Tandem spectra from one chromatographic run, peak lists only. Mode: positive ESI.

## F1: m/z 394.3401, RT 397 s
       mz    Height
 134.0719       123
 135.0747        17
 322.2441        23
 323.2502        28
 324.2550         7
 392.3814         9
 394.3403       999

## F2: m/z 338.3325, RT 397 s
       mz    Height
  69.0358        42
  95.0552        46
  97.0354        42
  97.0718        69
 100.0448        42
 167.9726       999
 168.9744        81
 169.9675       101
 256.2502       112
 338.3288        48

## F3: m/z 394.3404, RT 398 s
       mz    Height
 134.0716       136
 135.0751        16
 322.2430        25
 323.2507        33
 324.2554         7
 394.3404       999

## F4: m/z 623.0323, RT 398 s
       mz    Height
 289.9313        55
 331.9447        89
 351.9512        69
 393.9635       172
 413.9711       100
 415.9662       106
 455.9833       158
 457.9796        41
 475.9894       180
 477.9853       341
 540.0043       827
 541.0072        92
 558.0156       273
 559.0178        40
 623.0325       999

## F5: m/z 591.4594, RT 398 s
       mz    Height
 121.0756         9
 135.0914        13
 161.1096        13
 249.1317        45
 250.1359         9
 261.2068        12
 263.1504        15
 311.2474        23
 315.1819        16
 333.1958         9
 335.2480        22
 345.2324        12
 355.0622        10
 359.2148        22
 360.2158        29
 361.2267        33
 362.2324        10
 363.2425       195
 364.2442        55
 588.4316        92
 589.4423       141
 591.4589       999

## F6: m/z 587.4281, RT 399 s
       mz    Height
  81.0372        27
  95.0552        27
 121.0735        29
 249.1319        83
 261.1346        32
 261.2102        32
 262.2403        29
 263.1461        30
 311.2464        73
 333.1967        28
 335.2480        42
 344.2162        40
 357.1991        26
 359.2122       489
 360.2144       129
 361.2251       112
 363.2414       288
 584.6099       108
 585.4130       138
 585.4734        55
 585.6151        56
 587.4274       999

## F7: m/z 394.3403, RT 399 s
       mz    Height
 134.0715       148
 135.0752        16
 322.2430        24
 323.2506        35
 324.2547         8
 394.3401       999

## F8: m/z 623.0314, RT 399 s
       mz    Height
 287.9360        39
 289.9314        64
 331.9437        98
 351.9509        61
 353.9454        38
 393.9630       186
 413.9710       109
 415.9666       127
 455.9829       161
 457.9810        47
 475.9900       188
 477.9856       345
 540.0042       855
 541.0065       103
 558.0152       253
 623.0317       999

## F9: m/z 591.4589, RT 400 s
       mz    Height
  95.0553        10
 109.0731        15
 135.0922         9
 147.0927         9
 161.1099         9
 249.1308        43
 261.2075        27
 263.1501        14
 311.2478        23
 315.1851        10
 335.2477        16
 345.2321        19
 359.2100        26
 360.2164        47
 361.2270        66
 363.2423       210
 364.2465        47
 571.4689        10
 588.4298       142
 588.5418         9
 589.4391       132
 591.4589       999

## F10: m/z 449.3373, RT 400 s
       mz    Height
  95.0558       107
 109.0709       100
 149.1088        98
 161.0377       128
 171.0601       273
 187.0562       999
 188.0607       141
 197.0764       155
 199.0575       204
 211.0582       213
 211.0948       229
 213.0762       178
 221.0780       183
 224.0681       153
 225.0742       708
 226.0784       178
 227.0909        97
 235.0958       190
 239.0918       223
 253.1079       227
 447.3431        89
 449.3415       297

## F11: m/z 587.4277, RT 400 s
       mz    Height
 135.0914        20
 249.1331        39
 261.2084        22
 262.2396        20
 263.1472        30
 265.1307        31
 277.2059        33
 311.2459        47
 335.2486        21
 344.2156        38
 359.2112       452
 360.2156        98
 361.2263       110
 362.2299        26
 363.2414       172
 364.2482        25
 584.6109        97
 585.4147        55
 585.6114        42
 587.4272       999

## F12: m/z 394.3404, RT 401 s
       mz    Height
 134.0717       145
 135.0750        15
 322.2436        25
 323.2502        33
 324.2543         8
 394.3404       999

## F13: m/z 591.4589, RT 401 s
       mz    Height
 109.0730         9
 123.0924         9
 149.1078         9
 249.1315        32
 250.1349        12
 261.2067        16
 263.1492        30
 311.2475        21
 315.1821        10
 317.2009        11
 335.2510        12
 345.2315        17
 359.2131        15
 360.2137        33
 361.2249        50
 363.2428       218
 364.2470        56
 571.4724         9
 588.4298       106
 589.4387        92
 591.4582       999

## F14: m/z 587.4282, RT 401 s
       mz    Height
 107.0570        22
 193.1762        33
 249.1322        60
 262.2393        56
 263.1477        56
 277.2036        37
 311.2484        65
 335.2470        39
 344.2166        83
 345.2291        31
 359.2110       400
 360.2134        97
 361.2239       123
 362.2274        31
 363.2423       249
 364.2454        35
 558.0178        29
 584.6122        87
 585.4150        55
 585.4655        56
 585.6098        38
 587.4276       999

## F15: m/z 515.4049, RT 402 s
       mz    Height
 193.1012       999
 194.1044       106
 235.0785       226
 237.0938       177
 285.2321        44
 515.4030        43

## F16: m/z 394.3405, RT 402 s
       mz    Height
 134.0717       152
 135.0748        15
 322.2433        26
 323.2502        33
 324.2547         7
 394.3405       999

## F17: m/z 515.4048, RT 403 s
       mz    Height
 193.1011       999
 194.1043       100
 235.0789       282
 237.0945       159

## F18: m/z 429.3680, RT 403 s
       mz    Height
 137.0716        42
 149.0727       139
 163.0898       209
 165.0697       999
 166.0729       121
 175.0910        82
 177.0706       144
 191.0877       164
 201.1100        45
 205.1048       207
 215.1246        40
 219.1207       103
 233.1401        59
 429.3660       151

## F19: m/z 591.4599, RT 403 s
       mz    Height
 107.0573        21
 109.0727        22
 133.0757        23
 249.1312        25
 261.2081        23
 263.1474        64
 265.1219        21
 311.2503        33
 317.2009        22
 335.2495        28
 359.2102       101
 360.2162        91
 361.2262       168
 362.2317        33
 363.2433       410
 364.2460       101
 382.3623        21
 394.3477        20
 588.4319       306
 588.5444        22
 589.4391       297
 591.4585       999

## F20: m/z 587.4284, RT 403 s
       mz    Height
 262.2389        28
 263.1494        28
 335.2433        25
 341.1985        27
 344.2159        57
 359.2111       565
 360.2144       173
 361.2248       116
 363.2420       189
 558.0123        25
 584.4842        27
 584.6098       125
 585.4130        53
 585.4508        56
 585.6125        44
 587.4276       999

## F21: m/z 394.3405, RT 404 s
       mz    Height
 134.0717       136
 135.0747        14
 322.2435        25
 323.2505        31
 324.2542         6
 394.3405       999

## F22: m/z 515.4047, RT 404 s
       mz    Height
 193.1010       999
 194.1043       125
 235.0787       820
 236.0814        86
 237.0941       147
 513.3900        84
 515.4031        58

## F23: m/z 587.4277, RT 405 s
       mz    Height
 341.1989        48
 344.2216        43
 359.2115       999
 360.2151       223
 361.2260       192
 363.2441       242
 364.2532        40
 584.6103       183
 585.4186        61
 585.4749        57
 585.6165        88
 587.4269       876

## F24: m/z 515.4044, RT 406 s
       mz    Height
 193.1010       691
 194.1039        83
 235.0786       999
 236.0811       113
 237.0929       109
 513.3894       103

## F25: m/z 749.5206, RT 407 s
       mz    Height
 105.0387        14
 109.0739        12
 137.1088        11
 165.0994        14
 175.0919        13
 193.0672        11
 279.1458        13
 311.2499        13
 395.2680        15
 521.3029        20
 522.3159        15
 561.2931        12
 621.3078        50
 622.3162        28
 746.4420        14
 746.4814        22
 746.5477        44
 746.5983        21
 746.6795       198
 747.5152        96
 747.6854       159
 749.5189       999

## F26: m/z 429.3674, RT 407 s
       mz    Height
 135.0556        53
 137.0721        57
 149.0728       147
 163.0900       187
 165.0695       999
 166.0738       119
 175.0923        59
 177.0709       183
 187.0918        42
 191.0879       150
 201.1086        45
 205.1046       162
 219.1214        74
 233.1381        43
 429.3672       117

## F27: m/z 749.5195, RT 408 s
       mz    Height
 121.0355         8
 123.0153         9
 149.0224         8
 238.2139        13
 269.2357        11
 285.2287        10
 291.1612         9
 305.2407        15
 313.2611        16
 493.2678         8
 495.2875        26
 521.3052        17
 621.3085        20
 625.6617        10
 626.6724         9
 629.5536        13
 746.5469        23
 746.6843       155
 747.5292        59
 747.6149        16
 747.6859       102
 749.5193       999

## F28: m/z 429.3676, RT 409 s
       mz    Height
 135.0555        40
 137.0714        56
 149.0734       129
 163.0902       173
 165.0695       999
 166.0734       115
 175.0908        55
 177.0706       195
 187.0928        44
 191.0878       174
 201.1097        46
 205.1045       174
 219.1209        71
 233.1381        43
 247.1553        42
 429.3675       124

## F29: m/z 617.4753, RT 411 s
       mz    Height
 125.9662        48
 287.9361        47
 289.9304        48
 290.9133        57
 331.9443        92
 351.9491        83
 353.9457        49
 359.2107        55
 361.2269       145
 363.2407        93
 389.2586        64
 393.9641       204
 413.9684       135
 415.9681       132
 455.9824       218
 457.9771        77
 475.9890       227
 477.9868       338
 540.0045       999
 558.0154       340
 615.4587       196
 617.4738       941

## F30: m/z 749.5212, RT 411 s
       mz    Height
  95.0559         9
 121.0746        12
 123.0913        10
 191.0882        10
 193.1808        14
 209.0580        12
 311.2469        12
 313.2691         9
 337.2663         9
 394.3380        14
 469.2756        26
 495.2872        35
 496.2917        21
 521.3026        28
 578.4291        10
 629.5485        10
 746.4839        18
 746.5498        30
 746.6808       153
 747.5383       200
 747.6901       111
 749.5197       999

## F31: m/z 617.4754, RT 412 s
       mz    Height
 263.1462        56
 289.9319        70
 290.9140        58
 331.9427       130
 351.9524       120
 359.2096        60
 361.2262       213
 362.2312        55
 363.2411        58
 373.9574        57
 389.2587        72
 393.9639       266
 413.9707       136
 415.9671       156
 455.9822       253
 457.9763        63
 475.9897       244
 477.9848       386
 540.0038       959
 558.0153       346
 615.4572       139
 617.4750       999

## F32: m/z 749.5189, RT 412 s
       mz    Height
 126.0316        10
 285.2332        14
 291.1775        10
 311.2491        13
 469.2758        30
 473.3074        13
 495.2900       131
 496.2933        31
 497.3001        14
 521.3140         9
 549.4749        14
 621.3049        10
 664.0369         9
 746.5430        29
 746.6070        15
 746.6863       171
 747.5405       213
 747.6330        21
 747.6883       107
 749.5196       999

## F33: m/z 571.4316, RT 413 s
       mz    Height
  93.0424        47
 109.0726        61
 133.0783        46
 137.1055        55
 153.0686        44
 161.1103        73
 221.1013        47
 273.1727        50
 315.1831       374
 316.1860       122
 317.1963        55
 319.2065        45
 341.1985       237
 342.2007        46
 343.2150       193
 344.2173        64
 345.2318        87
 473.3522        45
 568.5770       126
 569.2908        55
 569.4155       285
 571.4301       999

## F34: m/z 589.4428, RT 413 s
       mz    Height
  95.0555        40
 173.1125        35
 189.0430        28
 245.1058        44
 262.2402        37
 265.1247        34
 310.2014        38
 344.2151        73
 359.2105       257
 360.2164        59
 361.2261       392
 362.2301        94
 363.2395        39
 364.2408        35
 493.4144        28
 586.4423        30
 586.4903        40
 586.6234        95
 587.4276       168
 587.4621       190
 587.6268        53
 589.4438       999

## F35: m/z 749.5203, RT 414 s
       mz    Height
 185.0229        10
 285.2286         9
 305.2414        11
 311.2465        31
 469.2701        33
 495.2890       177
 496.2935        39
 497.2993        12
 521.3087        16
 746.4899        10
 746.5660        19
 746.6884        80
 746.7527        12
 747.5394       226
 747.6898        54
 749.5192       999

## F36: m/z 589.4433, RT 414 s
       mz    Height
 105.0420        42
 109.0750        35
 173.1115        34
 245.1010        29
 262.2394        38
 263.1117        33
 344.2202        40
 346.2313        38
 359.2122        97
 360.2097        36
 361.2264       423
 362.2293        63
 363.2412        75
 586.4161        31
 586.4548        41
 586.4853        38
 586.6252        89
 587.1601        45
 587.3774        41
 587.4611       256
 587.6213        88
 589.4429       999

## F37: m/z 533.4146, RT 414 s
       mz    Height
 107.0191        40
 177.0684        48
 181.0531        42
 191.0854       764
 192.0898        79
 209.0970       121
 221.0654        47
 223.0480        42
 225.0274        73
 226.0272        44
 237.0639       246
 238.0667        57
 239.0640        40
 253.0905       213
 254.0957        45
 305.1983       774
 306.2035        76
 307.2086        41
 311.0874        95
 312.0871        41
 531.3996       333
 533.4146       999

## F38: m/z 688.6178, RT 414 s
       mz    Height
 155.0271        21
 168.0383        20
 295.1393        21
 330.3054        32
 406.3140        32
 407.3337        21
 599.5657        49
 600.5782        18
 601.5354        18
 618.5365        23
 620.2919        27
 620.5381        17
 629.3439        21
 685.4429        44
 685.4980        48
 685.5546        38
 685.6695       114
 686.4421        38
 686.5190        29
 686.6016        43
 686.6778        85
 688.6183       999

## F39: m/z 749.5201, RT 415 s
       mz    Height
 311.2485        27
 312.2524        10
 469.2736        57
 470.2750        10
 473.3094        12
 495.2889       183
 496.2910        58
 497.3007        11
 521.3079        22
 746.5578        16
 746.6831        62
 747.5395       222
 747.6843        48
 749.5188       999

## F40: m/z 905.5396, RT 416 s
       mz    Height
 567.2144       530
 568.2185       207
 569.2138       186
 570.2133        55
 626.2286       339
 627.2358       999
 628.2367       451
 629.2345       316
 630.2356       114
 905.5369       799

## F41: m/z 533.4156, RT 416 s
       mz    Height
  95.0559        40
 107.0178        68
 177.0692       104
 191.0847       942
 192.0889       107
 209.0988        98
 225.0256        46
 237.0637       121
 253.0905       225
 254.0920        53
 305.1970       602
 306.2018       116
 311.0887        55
 531.3987       268
 533.4138       999

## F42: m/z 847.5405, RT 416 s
       mz    Height
 414.2146       112
 432.2227       950
 433.2266       286
 609.3121        56
 787.5162        47
 804.5181        47
 805.5219        47
 829.5303       294
 830.5323       167
 831.5363        66
 845.5466        52
 847.5405       999

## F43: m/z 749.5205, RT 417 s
       mz    Height
 311.2498        22
 312.2501        12
 469.2736        21
 495.2905       222
 496.2931        68
 497.2986         9
 521.3050        10
 746.6816        41
 747.5406       153
 747.6881        27
 749.5197       999

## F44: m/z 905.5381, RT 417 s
       mz    Height
 567.2134       536
 568.2177       220
 569.2152       205
 570.2145        48
 626.2295       350
 627.2367       999
 628.2388       432
 629.2350       368
 630.2395       109
 905.5388       859

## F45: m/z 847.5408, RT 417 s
       mz    Height
 414.2108       114
 432.2233       999
 433.2258       292
 434.2296        47
 609.3040        41
 787.5173        46
 804.5170        49
 829.5297       293
 830.5336       184
 831.5295        46
 845.5549        50
 847.5406       842

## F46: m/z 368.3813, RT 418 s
       mz    Height
  95.0564        11
  98.0297        10
 121.0751        12
 130.1338       136
 131.1373        11
 144.1146        14
 256.2478        51
 257.2484        14
 284.2811        47
 284.9972        17
 285.2834        21
 309.1590        12
 312.3156       171
 313.3223        31
 368.3820       999

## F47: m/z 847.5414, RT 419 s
       mz    Height
 414.2123       123
 432.2234       999
 433.2264       316
 434.2315        49
 787.5182        61
 804.5184        42
 805.5262        42
 829.5294       289
 830.5332       196
 831.5361        59
 847.5397       905

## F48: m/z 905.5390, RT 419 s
       mz    Height
 567.2158       588
 568.2186       208
 569.2131       219
 570.2103        54
 626.2294       368
 627.2360       999
 628.2375       493
 629.2354       363
 630.2402       116
 905.5380       852

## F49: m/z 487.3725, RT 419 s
       mz    Height
  81.0362        55
  95.0554       161
  97.0356        61
 107.0568       147
 109.0728        55
 114.1000        54
 117.0425        50
 121.0750        66
 131.0591        82
 147.0940       105
 149.0724        61
 173.1123        84
 211.0756        65
 251.1839        84
 259.1530       999
 260.1549       217
 261.1564        44
 277.1006        44
 485.2982        62
 485.3629        79
 487.3701       582

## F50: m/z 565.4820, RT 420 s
       mz    Height
  81.0379        49
  83.0534        59
  95.0563        60
 109.0733        49
 121.0740        53
 123.0908        44
 149.1090        41
 219.1925        66
 237.2068        46
 275.1858        44
 285.2318        90
 310.2029        43
 311.2478       999
 312.2527       173
 313.2547        57
 337.2614        56
 547.4683       110
 548.4768        66
 562.4548        44
 562.5325       280
 563.4099       166
 563.5381       152

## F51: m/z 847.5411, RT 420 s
       mz    Height
 414.2108       122
 432.2230       999
 433.2263       294
 434.2318        56
 787.5161        51
 804.5206        41
 805.5275        41
 829.5295       286
 830.5335       175
 831.5342        48
 847.5403       877

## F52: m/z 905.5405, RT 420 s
       mz    Height
 567.2155       610
 568.2180       207
 569.2130       190
 570.2141        53
 626.2299       331
 627.2358       999
 628.2369       472
 629.2357       329
 630.2348        99
 905.5388       758

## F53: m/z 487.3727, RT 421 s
       mz    Height
  81.0375        89
  93.0396        98
  95.0546        82
 105.0414        68
 107.0560        79
 109.0737        89
 131.0634        52
 137.0695        41
 149.1072       110
 173.1111        52
 191.1239        59
 195.0810        42
 197.0625        42
 235.1144        50
 259.1532       999
 260.1563       210
 487.3707       828

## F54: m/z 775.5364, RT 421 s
       mz    Height
 137.1093        11
 149.0743        11
 213.1132        10
 299.0511        13
 313.2586        27
 355.0628        32
 469.2742        20
 475.3202        10
 497.3080       125
 498.3105        48
 499.3123        11
 519.2894        50
 520.3024        18
 621.3072        17
 771.6938        11
 772.5262        16
 772.6945        19
 772.7708        43
 773.5545        66
 773.6832        19
 773.7722        28
 775.5360       999

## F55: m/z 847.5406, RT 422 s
       mz    Height
 414.2116       139
 415.2164        44
 432.2231       999
 433.2260       309
 434.2288        50
 787.5148        46
 805.5305        46
 829.5286       280
 830.5349       165
 831.5363        55
 847.5405       965

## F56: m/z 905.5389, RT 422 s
       mz    Height
 567.2153       517
 568.2155       200
 569.2131       204
 570.2134        51
 626.2292       331
 627.2359       999
 628.2370       436
 629.2353       305
 630.2342       109
 905.5378       816

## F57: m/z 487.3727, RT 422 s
       mz    Height
  81.0361        48
  93.0412       103
  95.0546        74
 107.0584        79
 109.0739        51
 121.0732        53
 147.0921        43
 149.1076        91
 163.1289        47
 173.1141        78
 181.0632        58
 221.0619        72
 251.1844        43
 259.1526       999
 260.1561       233
 406.3422        52
 485.3950        92
 487.3728       507

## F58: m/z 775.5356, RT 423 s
       mz    Height
 313.2639        22
 314.2648         8
 335.2500         8
 355.0622        15
 497.3054       168
 498.3109        40
 499.3252         9
 519.2930        60
 520.2931        22
 772.4950         9
 772.5508        13
 772.6401         8
 772.6982         8
 772.7759        27
 773.5555        43
 773.7138        12
 773.7800        19
 775.5366       999

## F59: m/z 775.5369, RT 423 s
       mz    Height
 185.0251         9
 239.2226        15
 313.2638        26
 314.2668        16
 335.2499        10
 355.0601        13
 475.3186         9
 497.3070       177
 498.3096        57
 499.3123        15
 519.2903        73
 520.2924        26
 772.4847        15
 772.5623         9
 772.6844         8
 772.7711        19
 773.5519        59
 773.7815        15
 775.5361       999

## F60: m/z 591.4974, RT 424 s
       mz    Height
  81.0382        52
  95.0553        89
 109.0735        91
 123.0906        75
 131.0615        46
 135.0929        59
 147.0940        49
 149.1108        48
 159.0954        60
 173.1127        62
 239.2225        63
 261.2079       314
 313.2635       751
 314.2659       140
 335.2485       393
 336.2521        63
 343.2130        63
 361.2257       999
 362.2299       217
 573.4858       115
 588.4609        68
 589.4431       472

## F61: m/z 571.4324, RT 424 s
       mz    Height
 131.0584        35
 173.1140        49
 286.2051        37
 317.2004        40
 319.2143        67
 343.2149       847
 344.2197       253
 345.2274        64
 568.5787        62
 569.4197        97
 571.4320       999

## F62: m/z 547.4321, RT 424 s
       mz    Height
 105.0413        29
 275.1877        39
 288.2198        57
 319.2142       656
 320.2182       155
 347.2471        28
 544.5705        42
 545.4148        85
 547.4316       999

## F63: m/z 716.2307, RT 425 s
       mz    Height
  73.0128       132
 167.0352       125
 223.0469       220
 225.0273       169
 237.0637       880
 238.0658       220
 239.0638       110
 281.0412       121
 284.9973       374
 299.0498       410
 300.0525       107
 341.0088       200
 355.0615       999
 356.0633       377
 357.0581       218
 359.0196       664
 360.0209       191
 361.0156       104
 371.0931       284
 429.0829       312
 430.0844       171
 713.6990       122

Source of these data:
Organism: Lyngbya semiplena
Mass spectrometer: impact HD
Extract: dichloromethane-methanol (2:1)
Setting: Panama
Material: cyanobacterial biomass
Title: Moorena bouillonii extracts
Tags: Cyanobacterium, Moorena bouillonii
